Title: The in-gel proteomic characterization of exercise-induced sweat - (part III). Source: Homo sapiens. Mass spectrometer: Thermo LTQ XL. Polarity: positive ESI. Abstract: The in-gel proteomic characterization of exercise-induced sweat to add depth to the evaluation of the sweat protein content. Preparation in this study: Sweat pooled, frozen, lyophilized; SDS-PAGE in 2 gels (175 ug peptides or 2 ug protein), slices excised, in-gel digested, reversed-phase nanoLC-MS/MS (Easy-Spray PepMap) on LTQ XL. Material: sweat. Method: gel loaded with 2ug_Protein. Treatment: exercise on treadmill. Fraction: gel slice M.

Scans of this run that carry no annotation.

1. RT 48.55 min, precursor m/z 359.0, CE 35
Low [≤ 5 %]:
267.1	271.1	287.0	288.0	299.1	312.8	317.2	318.2	323.1	328.5	342.1
Mid [5–30 %]:
268.3	269.1	270.1	327.2	343.0	358.9
High [> 30 %]:
341.0

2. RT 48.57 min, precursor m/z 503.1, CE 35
Low [≤ 5 %]:
265.0	326.9	389.1	409.1	444.2	457.2	459.4	462.0	467.1	483.2	486.0	503.0
Mid [5–30 %]:
221.1	298.6	341.1	484.4	485.1
High [> 30 %]:
281.1	415.0

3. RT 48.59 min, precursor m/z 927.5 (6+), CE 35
Mid [5–30 %]:
903.6	1020.3	1110.9
High [> 30 %]:
865.9	882.5	890.3	895.2	897.5	899.9	908.9	911.1	983.1	984.0	1037.5	1038.5	1117.7	1148.8	1154.2	1155.3	1193.2	1199.3	1201.3

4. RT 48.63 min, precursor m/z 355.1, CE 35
Low [≤ 5 %]:
336.4	337.1	339.1
Mid [5–30 %]:
284.9
High [> 30 %]:
267.1

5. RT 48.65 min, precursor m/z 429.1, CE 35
Low [≤ 5 %]:
358.1	410.3
Mid [5–30 %]:
319.0	358.8	411.1
High [> 30 %]:
341.0

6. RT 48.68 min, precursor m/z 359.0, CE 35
Low [≤ 5 %]:
265.0	267.2	277.1	287.0	287.8	295.9	313.3	315.1	322.9	331.1	342.3	343.1
Mid [5–30 %]:
268.2	269.1	270.0	271.0	317.1	318.1	326.9	340.4	359.0
High [> 30 %]:
341.0

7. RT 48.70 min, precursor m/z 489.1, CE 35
Low [≤ 5 %]:
375.0	376.5	395.0	417.0	419.0	429.0	445.2	447.8	453.0	461.0	472.1
Mid [5–30 %]:
430.0	469.0	470.1	488.7
High [> 30 %]:
401.1	470.9

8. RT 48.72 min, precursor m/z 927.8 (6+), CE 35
Mid [5–30 %]:
904.0	905.0	915.8	991.4	1001.4	1009.2	1062.8	1110.5	1144.2
High [> 30 %]:
858.5	882.5	895.1	909.1	911.3	958.0	968.6	1034.1	1129.7	1157.7	1179.6	1181.9	1201.4

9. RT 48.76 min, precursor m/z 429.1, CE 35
Low [≤ 5 %]:
357.3	410.5
Mid [5–30 %]:
318.9	358.6	411.2
High [> 30 %]:
341.0

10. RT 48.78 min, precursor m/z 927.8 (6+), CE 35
High [> 30 %]:
688.3	813.0	859.1	882.4	895.3	908.7	909.4	910.3	912.6	964.4	968.6	983.7	1034.6	1053.4	1110.9	1138.6	1144.5	1149.2	1158.6	1179.8	1180.5	1201.6

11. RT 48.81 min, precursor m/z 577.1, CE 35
Mid [5–30 %]:
221.0	267.3	281.2	415.0	463.3	481.3	483.1	489.1	512.8	514.3	516.8	518.0	531.3	532.2	534.9	540.7	547.5	556.2	557.3
High [> 30 %]:
355.1	558.5	559.3

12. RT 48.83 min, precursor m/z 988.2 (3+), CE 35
Mid [5–30 %]:
624.4	642.7	725.1	914.6	920.5	929.1	944.1	949.2	949.9	954.4	967.5	969.4	976.5	1030.6	1033.9	1134.5	1188.4	1201.2	1312.7
High [> 30 %]:
970.3	1160.1	1160.9

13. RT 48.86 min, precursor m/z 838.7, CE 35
Mid [5–30 %]:
736.5	748.9	754.2	772.2	774.9	784.0	794.6	809.5	818.6
High [> 30 %]:
759.0	762.2	778.5	779.2	784.8	792.6	808.2	810.7	816.2	820.2	821.0	824.0	826.2

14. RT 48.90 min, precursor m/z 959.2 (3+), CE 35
Mid [5–30 %]:
470.2	842.2	895.6	897.5	902.6	910.1	919.3	925.4	932.6	942.3	1005.9	1203.9	1227.0	1251.3	1464.2
High [> 30 %]:
839.5	941.0	1198.7	1260.2	1260.9	1365.1	1678.1

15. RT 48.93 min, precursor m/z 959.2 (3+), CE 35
Low [≤ 5 %]:
600.0	830.3	842.4	845.0	895.9	927.4	1193.8	1246.3	1260.9
Mid [5–30 %]:
357.4	470.4	839.5	919.5	938.4	940.8	942.2	1038.7	1198.7	1203.3	1204.0
High [> 30 %]:
1260.1	1678.1

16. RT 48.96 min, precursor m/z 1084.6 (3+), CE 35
Low [≤ 5 %]:
1040.4	1301.7	1829.2
Mid [5–30 %]:
531.6	720.4	741.6	782.8	839.5	844.4	854.7	872.6	1057.3	1067.0	1067.9	1069.3	1508.1	1564.7	1573.7	1574.5	1679.1
High [> 30 %]:
787.7	1678.1

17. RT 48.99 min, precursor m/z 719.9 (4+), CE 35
Mid [5–30 %]:
470.5	519.7	605.2	606.1	661.1	665.1	681.4	685.2	697.3	698.0	699.0	711.5	802.9	922.7	1038.7
High [> 30 %]:
600.2	700.4	701.4	702.4	783.0	839.6	840.6

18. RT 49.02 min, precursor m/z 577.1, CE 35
Mid [5–30 %]:
221.1	267.0	281.1	415.0	441.2	463.2	479.7	483.1	488.1	489.2	500.3	517.4	530.9	533.4	540.2	541.0	557.3	567.4
High [> 30 %]:
355.2	518.1	558.5	559.2

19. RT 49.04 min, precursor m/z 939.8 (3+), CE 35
Mid [5–30 %]:
585.2	592.3	682.0	753.9	783.6	786.5	895.5	896.4	972.1	1168.8	1281.8	1347.8	1348.9
High [> 30 %]:
552.7	669.5	824.5	906.9	919.3	921.2	1237.8	1238.9	1534.8

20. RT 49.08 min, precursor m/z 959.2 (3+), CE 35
Low [≤ 5 %]:
842.2	900.7	913.1
Mid [5–30 %]:
357.1	783.1	839.4	918.3	919.8	938.2	939.2	940.5	941.1	941.9	1054.4	1095.1	1105.1	1135.0	1198.7	1203.5	1251.2	1678.2
High [> 30 %]:
1260.2

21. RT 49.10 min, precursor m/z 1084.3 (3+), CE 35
Mid [5–30 %]:
606.1	712.2	741.5	833.3	839.5	843.8	844.7	854.6	872.7	1036.3	1037.6	1057.0	1066.7	1199.4	1507.7	1565.0	1573.8	1575.0	1679.2
High [> 30 %]:
787.5	788.2	1678.1

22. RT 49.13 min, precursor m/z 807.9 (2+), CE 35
Mid [5–30 %]:
736.3	889.6	1032.7
High [> 30 %]:
395.3	494.4	547.2	565.3	609.5	693.5	708.5	790.1	790.9	907.5	922.6	988.4	1006.6	1007.6	1033.7	1050.8	1163.8	1220.6	1221.7

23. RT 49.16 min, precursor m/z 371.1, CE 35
Low [≤ 5 %]:
146.1	147.0	190.1	259.3	277.0	281.2	329.3	335.3	350.8	352.0	371.0
Mid [5–30 %]:
129.0	265.1	282.2	283.1	327.1	330.1
High [> 30 %]:
309.1	353.0	355.1

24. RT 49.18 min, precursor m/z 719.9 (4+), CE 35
Mid [5–30 %]:
606.1	626.0	660.4	661.2	674.0	676.1	683.3	684.0	685.0	689.3	693.3	697.1	746.3	780.1	783.1	839.8	858.6	979.2	1478.1
High [> 30 %]:
600.3	701.4	702.2

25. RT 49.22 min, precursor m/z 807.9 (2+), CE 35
Mid [5–30 %]:
395.0	547.2	786.7	798.3	922.5
High [> 30 %]:
565.2	609.5	693.2	708.5	772.5	789.2	790.2	889.6	907.6	1006.6	1032.6	1050.7	1121.5	1163.8	1202.8	1220.8	1310.7

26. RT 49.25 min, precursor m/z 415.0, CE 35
Low [≤ 5 %]:
301.0	399.2
Mid [5–30 %]:
344.8	396.3	397.1
High [> 30 %]:
327.0

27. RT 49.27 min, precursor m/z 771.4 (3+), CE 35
Mid [5–30 %]:
562.3	663.3	682.7	712.2	716.6	753.1	754.2	962.4	978.9	981.7	1036.2	1037.0	1067.8	1083.9	1092.5	1132.8	1180.8	1181.7
High [> 30 %]:
734.5	1019.6	1020.7	1093.3

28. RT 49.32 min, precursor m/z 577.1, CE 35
Mid [5–30 %]:
221.2	267.0	281.0	401.2	415.1	462.8	483.0	489.3	499.0	517.3	518.2	531.3	533.2	540.4	541.3	549.4	557.0	559.8	568.1
High [> 30 %]:
355.1	558.3	559.1

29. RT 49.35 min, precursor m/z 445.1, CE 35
Low [≤ 5 %]:
325.3	386.1	401.0	409.2	425.4
Mid [5–30 %]:
341.1	351.1	403.8
High [> 30 %]:
427.0	429.1

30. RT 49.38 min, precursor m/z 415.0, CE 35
Low [≤ 5 %]:
301.1	344.2	399.1
Mid [5–30 %]:
344.8	396.3	397.1
High [> 30 %]:
327.0

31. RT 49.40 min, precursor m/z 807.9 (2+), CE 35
High [> 30 %]:
395.3	494.4	547.5	565.2	609.5	693.8	708.4	736.2	776.3	789.9	790.6	890.0	907.5	922.7	988.6	1006.5	1050.6	1121.5	1163.6	1202.6	1220.6	1221.7

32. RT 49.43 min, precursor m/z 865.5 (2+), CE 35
Mid [5–30 %]:
757.5	815.6	816.2	819.0	823.1	829.7	1389.1
High [> 30 %]:
602.7	650.5	687.1	735.8	750.8	802.4	805.6	820.4	824.9	845.0	847.1	910.3	910.9	1023.6	1187.0

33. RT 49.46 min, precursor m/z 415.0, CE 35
Low [≤ 5 %]:
399.1
Mid [5–30 %]:
344.8	396.4	397.2
High [> 30 %]:
327.0

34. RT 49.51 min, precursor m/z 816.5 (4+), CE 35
Mid [5–30 %]:
585.4	683.7	698.0	699.9	700.6	702.0	708.2	754.1	756.8	840.4	848.6	878.1	917.3	940.8	1020.7	1021.7
High [> 30 %]:
712.2	783.2	792.4	797.7	798.3	877.1

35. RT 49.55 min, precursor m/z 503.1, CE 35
Low [≤ 5 %]:
265.2	389.1	443.1	456.5	459.0	461.9	467.1	475.2	482.3	483.2
Mid [5–30 %]:
221.2	298.8	341.2	409.0	484.9	485.7
High [> 30 %]:
281.0	415.1

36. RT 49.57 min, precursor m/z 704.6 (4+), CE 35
Mid [5–30 %]:
526.6	568.1	576.0	590.1	591.0	610.1	611.3	641.5	645.1	658.0	674.1	683.4	684.5	687.1	688.6	704.8	732.6	768.0	824.5	960.2
High [> 30 %]:
668.1	686.1

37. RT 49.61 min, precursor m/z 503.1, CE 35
Low [≤ 5 %]:
299.1	409.2	443.3	455.1	458.3	459.4	460.9	461.9	467.2	483.1	502.8
Mid [5–30 %]:
221.1	265.0	298.3	341.0	388.9	415.2	444.1	484.4	485.1
High [> 30 %]:
281.1

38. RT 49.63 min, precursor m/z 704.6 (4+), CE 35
Mid [5–30 %]:
680.0	778.2
High [> 30 %]:
535.6	585.0	590.0	591.1	640.5	641.3	645.1	646.0	659.2	677.1	683.1	684.8	686.1	686.9	687.6	732.5	768.2	824.9	874.5	890.7

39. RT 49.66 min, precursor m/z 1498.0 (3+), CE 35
High [> 30 %]:
648.4	1087.9	1278.3	1438.3	1770.8

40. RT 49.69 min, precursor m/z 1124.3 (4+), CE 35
Mid [5–30 %]:
714.8	1094.3
High [> 30 %]:
479.1	823.7	883.4	928.7	987.9	1027.8	1039.8	1045.5	1059.8	1079.9	1081.1	1096.0	1107.3	1140.7	1214.0	1219.0	1340.2	1342.1	1424.7	1426.8

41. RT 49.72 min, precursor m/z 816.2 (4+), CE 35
Mid [5–30 %]:
573.4	697.9	701.8	712.7	739.8	756.8	793.2	799.3	803.5	839.8	848.6	893.7	941.0
High [> 30 %]:
700.8	754.6	792.2	797.9	798.6	877.0	877.9	917.0	1021.2

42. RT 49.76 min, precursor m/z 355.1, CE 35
Low [≤ 5 %]:
337.0	339.2
Mid [5–30 %]:
284.9
High [> 30 %]:
267.0

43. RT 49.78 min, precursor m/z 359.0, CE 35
Low [≤ 5 %]:
232.1	271.1	296.3	300.0	312.4	314.2	315.1	317.1	323.1	331.2	339.2	342.0	343.0	358.9
Mid [5–30 %]:
268.0	269.1	270.1	287.0	288.0	318.0	327.1
High [> 30 %]:
341.0

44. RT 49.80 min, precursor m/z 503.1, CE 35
Low [≤ 5 %]:
248.9	265.1	327.0	371.2	389.2	409.1	443.2	444.1	457.3	458.5	459.3	461.8	467.0	483.2	486.0
Mid [5–30 %]:
221.2	298.8	341.1	415.1	484.3	485.1
High [> 30 %]:
281.1

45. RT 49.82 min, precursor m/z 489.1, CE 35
Low [≤ 5 %]:
223.2	352.6	394.1	395.0	418.4	429.3	430.2	431.2	442.5	443.3	444.3	447.0	452.4	453.3	460.7	468.0	469.1	489.1
Mid [5–30 %]:
375.0	470.2	471.1
High [> 30 %]:
401.1

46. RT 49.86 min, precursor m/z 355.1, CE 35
Low [≤ 5 %]:
337.0	339.1
Mid [5–30 %]:
284.9
High [> 30 %]:
267.1

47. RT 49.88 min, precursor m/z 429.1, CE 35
Low [≤ 5 %]:
358.0
Mid [5–30 %]:
319.0	358.7	411.0
High [> 30 %]:
341.0

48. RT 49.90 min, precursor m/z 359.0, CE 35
Low [≤ 5 %]:
223.2	264.8	288.0	296.0	299.3	300.3	312.9	316.1	317.9	323.3	342.1	343.1
Mid [5–30 %]:
268.0	269.0	270.1	271.1	315.0	327.0	339.2	340.4	358.8
High [> 30 %]:
341.1

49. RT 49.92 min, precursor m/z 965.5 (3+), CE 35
Mid [5–30 %]:
823.8	851.1	881.7	885.6	897.9	917.2	920.2	938.5	942.1	1034.3	1178.0	1201.0	1271.5	1509.5
High [> 30 %]:
941.1	944.3	947.4	948.5	1182.0	1205.3	1269.7	1678.2

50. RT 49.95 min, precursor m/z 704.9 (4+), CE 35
Mid [5–30 %]:
568.2	575.9	584.8	641.7	644.4	668.3	683.8	693.2	809.8	824.6	825.4	874.6	890.9	1026.2
High [> 30 %]:
590.2	645.1	676.9	686.2	687.1	732.8	768.2	960.3

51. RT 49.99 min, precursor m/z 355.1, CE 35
Low [≤ 5 %]:
339.0
Mid [5–30 %]:
284.9	336.9
High [> 30 %]:
267.0

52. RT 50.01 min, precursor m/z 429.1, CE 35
Low [≤ 5 %]:
358.1	410.4
Mid [5–30 %]:
319.0	358.8	411.1
High [> 30 %]:
341.1

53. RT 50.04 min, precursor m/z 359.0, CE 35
Low [≤ 5 %]:
243.9	288.0	295.9	299.1	316.7	330.2	331.2	344.7
Mid [5–30 %]:
265.0	268.1	269.1	270.0	271.1	315.0	317.9	326.9	339.2	342.1	342.9	358.8
High [> 30 %]:
340.7	341.3

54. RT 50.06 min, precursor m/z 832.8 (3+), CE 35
Low [≤ 5 %]:
342.2	429.6	441.3	524.5	652.7	686.6	752.1	774.2	800.7	815.2	1127.1	1137.4
Mid [5–30 %]:
542.2	773.2	979.3	1029.8	1078.5	1079.3
High [> 30 %]:
978.5	1029.0	1135.7	1136.5

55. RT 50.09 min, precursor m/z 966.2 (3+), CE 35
Mid [5–30 %]:
551.8	575.7	598.0	698.3	795.5	823.3	845.5	905.2	908.3	947.4	994.7	1046.6	1206.3	1677.9
High [> 30 %]:
915.2	929.9	935.3	945.5	948.4	1042.4	1129.5	1203.8

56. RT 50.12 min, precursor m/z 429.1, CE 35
Low [≤ 5 %]:
410.1
Mid [5–30 %]:
319.0	358.0	358.8	411.0
High [> 30 %]:
341.0

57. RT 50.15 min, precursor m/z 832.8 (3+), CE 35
Low [≤ 5 %]:
355.2	524.3	541.9	542.5	713.6	788.7	796.1	980.0	1136.8
Mid [5–30 %]:
342.4	773.0	797.3	800.6	815.1	818.8	929.4	1029.7	1078.4
High [> 30 %]:
978.2	978.8	1029.0	1136.0

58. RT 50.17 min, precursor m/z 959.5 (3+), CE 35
Mid [5–30 %]:
750.9	765.7	804.2	858.3	886.9	899.9	915.1	935.4	945.2	1566.5	1678.1
High [> 30 %]:
845.0	870.7	901.9	913.2	916.5	926.9	932.0	937.6	941.0	944.6	1211.4

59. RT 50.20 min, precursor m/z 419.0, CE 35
Low [≤ 5 %]:
371.2	398.0
Mid [5–30 %]:
304.8	324.8	328.1	329.1	330.0	331.0	346.9	359.0	373.0	374.1	374.9	377.3	377.9	383.3	399.2	402.4	403.2	418.8
High [> 30 %]:
400.4	401.2

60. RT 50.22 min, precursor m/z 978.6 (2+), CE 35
Mid [5–30 %]:
486.6	599.4	751.8	830.2	860.4	865.3	914.5	931.7	942.6	948.4	960.3	961.0	1016.8	1074.0	1074.8	1212.7	1244.4	1246.2	1404.1	1545.8
High [> 30 %]:
863.8	962.9

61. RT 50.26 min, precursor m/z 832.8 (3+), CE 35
Mid [5–30 %]:
355.1	412.8	524.5	542.5	718.8	773.3	782.6	797.0	800.5	801.3	813.1	815.6	929.6	979.5	1029.5	1078.0	1078.9	1137.0
High [> 30 %]:
814.9	978.4	1028.7	1136.0

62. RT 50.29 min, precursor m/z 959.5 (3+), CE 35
Mid [5–30 %]:
828.7	898.1	899.6	902.3	923.4	927.9	1095.8
High [> 30 %]:
658.6	708.8	843.4	845.0	858.0	872.3	900.9	915.3	932.7	940.9	941.6	942.6	1145.7	1324.0	1347.0

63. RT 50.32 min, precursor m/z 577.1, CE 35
Mid [5–30 %]:
221.2	323.3	390.2	415.3	441.2	462.7	463.3	489.1	496.2	517.1	531.2	532.5	533.4	535.9	540.4	556.5	559.9
High [> 30 %]:
281.1	355.2	517.9	558.5	559.1
